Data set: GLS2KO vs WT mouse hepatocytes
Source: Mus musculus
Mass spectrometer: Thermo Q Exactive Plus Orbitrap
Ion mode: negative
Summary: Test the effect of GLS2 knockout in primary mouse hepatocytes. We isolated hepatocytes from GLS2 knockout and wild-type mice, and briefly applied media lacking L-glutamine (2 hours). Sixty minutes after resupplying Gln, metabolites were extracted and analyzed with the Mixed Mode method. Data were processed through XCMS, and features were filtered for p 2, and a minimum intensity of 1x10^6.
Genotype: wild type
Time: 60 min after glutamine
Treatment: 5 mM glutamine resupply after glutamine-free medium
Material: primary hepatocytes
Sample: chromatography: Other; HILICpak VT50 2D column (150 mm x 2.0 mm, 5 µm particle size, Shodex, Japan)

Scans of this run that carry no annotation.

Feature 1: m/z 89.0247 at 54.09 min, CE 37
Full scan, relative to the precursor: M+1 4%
51.705 (22), 57.501 (22), 72.400 (25), 74.716 (19), 89.025 (100)

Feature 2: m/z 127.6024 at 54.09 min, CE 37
51.881 (51), 60.602 (51), 61.496 (49), 70.489 (46), 70.979 (56), 72.285 (100), 87.675 (53), 100.372 (52)

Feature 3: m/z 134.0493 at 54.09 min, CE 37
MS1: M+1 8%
50.089 (4), 52.451 (5), 58.852 (4), 64.808 (4), 92.026 (5), 107.036 (38), 134.048 (100)

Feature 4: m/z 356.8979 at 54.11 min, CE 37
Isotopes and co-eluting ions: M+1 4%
126.905 (100)

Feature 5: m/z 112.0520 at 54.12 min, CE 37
54.339 (13), 69.041 (12), 112.052 (100)

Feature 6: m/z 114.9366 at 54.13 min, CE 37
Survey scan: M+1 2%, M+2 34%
55.062 (2), 55.540 (2), 59.592 (2), 60.547 (3), 73.087 (3), 79.540 (2), 86.489 (2), 114.937 (100)

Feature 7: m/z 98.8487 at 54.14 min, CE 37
82.954 (100)

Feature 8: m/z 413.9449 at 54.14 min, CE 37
61.323 (3), 80.166 (3), 82.212 (3), 85.864 (3), 126.906 (100), 174.346 (3), 190.997 (3)

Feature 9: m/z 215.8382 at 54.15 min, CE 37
57.014 (2), 63.054 (1), 65.928 (2), 126.905 (46), 215.838 (100)

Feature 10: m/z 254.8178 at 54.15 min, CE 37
126.905 (100), 186.820 (2), 249.181 (2), 254.818 (9)

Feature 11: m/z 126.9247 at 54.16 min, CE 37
126.905 (100)

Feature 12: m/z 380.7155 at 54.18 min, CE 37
126.906 (100), 380.716 (11)

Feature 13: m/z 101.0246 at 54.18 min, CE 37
84.951 (100)

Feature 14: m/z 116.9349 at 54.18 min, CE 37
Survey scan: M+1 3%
56.961 (4), 73.030 (31), 99.926 (6), 116.935 (100)

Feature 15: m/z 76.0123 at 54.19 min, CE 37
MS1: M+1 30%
59.494 (8), 70.779 (7), 72.141 (15), 76.012 (100)

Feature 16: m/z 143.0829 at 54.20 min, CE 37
59.068 (91), 63.084 (90), 84.756 (100)

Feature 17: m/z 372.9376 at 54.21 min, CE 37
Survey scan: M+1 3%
126.905 (100)

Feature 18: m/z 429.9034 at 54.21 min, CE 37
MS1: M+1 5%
95.208 (2), 104.758 (2), 126.905 (100), 249.726 (2)

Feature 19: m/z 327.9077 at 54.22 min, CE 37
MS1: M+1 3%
126.905 (100)

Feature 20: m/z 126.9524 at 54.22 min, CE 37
126.905 (100), 127.051 (1)

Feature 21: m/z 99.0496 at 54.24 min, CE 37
82.954 (100), 99.049 (15)

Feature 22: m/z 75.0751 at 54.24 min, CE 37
72.993 (100)

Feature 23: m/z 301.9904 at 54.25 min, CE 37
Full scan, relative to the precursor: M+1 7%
102.056 (3), 126.905 (100)

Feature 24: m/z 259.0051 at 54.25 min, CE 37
75.009 (100), 87.985 (82), 101.863 (79), 145.085 (76), 147.815 (87)

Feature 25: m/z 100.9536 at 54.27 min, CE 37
84.951 (100)

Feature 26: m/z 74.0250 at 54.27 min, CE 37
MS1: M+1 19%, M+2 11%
50.256 (80), 51.665 (99), 52.065 (69), 52.924 (80), 53.351 (70), 54.802 (75), 54.897 (77), 54.900 (77), 55.072 (79), 55.488 (91), 58.086 (69), 58.426 (79), 59.333 (86), 62.568 (78), 62.647 (77), 64.137 (77), 67.063 (69), 67.367 (75), 67.399 (94), 68.973 (100), 69.374 (84), 70.610 (81), 71.161 (73)

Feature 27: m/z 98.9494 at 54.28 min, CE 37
82.954 (5), 98.949 (100)

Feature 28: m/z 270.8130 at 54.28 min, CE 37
126.905 (100), 270.813 (2)

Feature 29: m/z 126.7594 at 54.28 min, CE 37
126.905 (100), 127.050 (1)

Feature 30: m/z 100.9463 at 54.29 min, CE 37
84.951 (4), 100.946 (100)

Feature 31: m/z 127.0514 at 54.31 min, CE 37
126.905 (100)

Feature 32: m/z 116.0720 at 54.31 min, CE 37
67.206 (23), 72.111 (100), 88.149 (28), 89.938 (26), 111.645 (25)

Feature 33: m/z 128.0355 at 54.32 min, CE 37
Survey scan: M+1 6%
53.723 (22), 59.772 (21), 64.078 (19), 83.615 (23), 89.455 (21), 92.695 (29), 128.036 (100)

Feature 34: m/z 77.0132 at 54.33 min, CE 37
52.315 (22), 58.148 (23), 77.013 (100)

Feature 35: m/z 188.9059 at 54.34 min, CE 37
57.833 (55), 72.558 (100), 95.651 (65), 104.671 (52), 126.905 (73), 134.791 (59), 150.398 (55)

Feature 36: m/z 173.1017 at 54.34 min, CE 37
90.070 (53), 144.864 (58), 154.947 (58), 173.102 (100)

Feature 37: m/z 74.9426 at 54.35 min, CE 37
72.993 (100)

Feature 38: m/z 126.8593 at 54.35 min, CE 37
126.905 (100), 127.050 (1)

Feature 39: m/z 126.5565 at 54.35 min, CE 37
126.905 (100), 127.050 (1)

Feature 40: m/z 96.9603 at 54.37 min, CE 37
61.064 (4), 66.291 (3), 71.350 (8), 79.958 (6), 86.359 (4), 96.960 (100)

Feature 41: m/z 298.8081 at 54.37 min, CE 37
56.497 (22), 126.906 (100)

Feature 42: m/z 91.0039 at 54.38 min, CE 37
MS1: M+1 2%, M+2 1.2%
52.844 (67), 59.904 (67), 63.678 (62), 65.171 (67), 66.696 (58), 72.839 (100), 77.666 (64)

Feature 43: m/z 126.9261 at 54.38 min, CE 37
126.905 (100)

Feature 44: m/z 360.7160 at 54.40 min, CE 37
60.927 (4), 66.267 (3), 68.714 (3), 71.502 (17), 73.295 (3), 80.185 (3), 126.905 (59), 251.513 (3), 360.716 (100)

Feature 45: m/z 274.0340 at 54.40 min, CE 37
56.232 (9), 98.949 (100), 128.666 (10), 142.327 (8)

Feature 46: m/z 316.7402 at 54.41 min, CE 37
71.047 (4), 71.051 (8), 91.102 (2), 126.906 (15), 179.895 (2), 316.741 (100)

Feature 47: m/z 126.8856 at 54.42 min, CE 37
126.905 (100)

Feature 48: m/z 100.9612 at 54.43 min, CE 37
84.951 (100)

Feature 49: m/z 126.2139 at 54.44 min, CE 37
50.060 (21), 63.897 (23), 71.967 (100)

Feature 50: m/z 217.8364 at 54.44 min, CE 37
52.851 (4), 65.686 (4), 81.130 (3), 91.224 (3), 103.757 (3), 111.303 (4), 126.905 (52), 217.836 (100)

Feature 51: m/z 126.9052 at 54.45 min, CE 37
126.905 (100)
